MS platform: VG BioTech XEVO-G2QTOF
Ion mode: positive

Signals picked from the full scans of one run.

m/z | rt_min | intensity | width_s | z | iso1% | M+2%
97.969 | 0.20 | 9.6e1 | 3 | - | - | -
97.966 | 0.35 | 4.9e1 | 9 | - | - | -
141.956 | 0.36 | 3.7e1 | 4 | - | - | -
141.957 | 0.52 | 7.4e1 | 4 | - | - | -
97.967 | 0.54 | 4.4e1 | 2 | - | - | -
97.967 | 0.65 | 8.0e1 | 3 | - | - | -
112.005 | 0.73 | 6.8e1 | 2 | - | - | -
69.001 | 1.28 | 4.6e1 | 8 | - | - | -
121.064 | 1.82 | 8.9e2 | 7 | - | - | -
138.092 | 1.82 | 1.0e2 | 5 | - | - | -
91.056 | 1.82 | 2.7e1 | 3 | - | - | -
151.075 | 2.05 | 1.2e3 | 2 | - | - | -
606.235 | 2.13 | 3.0e2 | 4 | - | - | -
163.038 | 2.18 | 6.0e2 | 4 | - | - | -
117.032 | 2.20 | 1.6e2 | 2 | - | - | -
135.043 | 2.20 | 1.1e2 | 3 | - | - | -
145.064 | 2.34 | 1.5e2 | 5 | - | - | -
556.206 | 2.35 | 7.9e2 | 3 | - | - | -
427.163 | 2.35 | 3.7e2 | 4 | - | - | -
558.203 | 2.35 | 6.0e1 | 2 | - | - | -
163.037 | 2.66 | 1.5e3 | 4 | - | - | -
500.135 | 2.69 | 5.7e1 | 4 | - | - | -
709.224 | 2.70 | 1.4e2 | 4 | - | - | -
692.194 | 2.71 | 5.2e1 | 3 | - | - | -
157.050 | 2.73 | 1.4e2 | 4 | - | - | -
691.191 | 2.74 | 3.7e2 | 6 | - | - | -
447.113 | 2.77 | 2.6e2 | 4 | - | - | -
448.125 | 2.90 | 1.4e2 | 4 | - | - | -
163.039 | 3.07 | 1.0e4 | 5 | 1 | 12 | -
135.044 | 3.07 | 7.9e2 | 5 | - | - | -
117.033 | 3.07 | 4.7e2 | 5 | - | - | -
355.100 | 3.07 | 4.3e2 | 5 | - | - | -
89.041 | 3.07 | 1.1e2 | 7 | - | - | -
145.028 | 3.09 | 1.1e3 | 5 | 1 | 12 | -
111.040 | 3.09 | 2.0e1 | 4 | - | - | -
470.227 | 3.22 | 5.7e2 | 2 | - | - | -
472.242 | 3.24 | 4.7e2 | 2 | - | - | -
470.229 | 3.40 | 1.4e3 | 3 | - | - | -
220.096 | 3.41 | 4.4e2 | 2 | - | - | -
221.103 | 3.41 | 7.1e1 | 4 | - | - | -
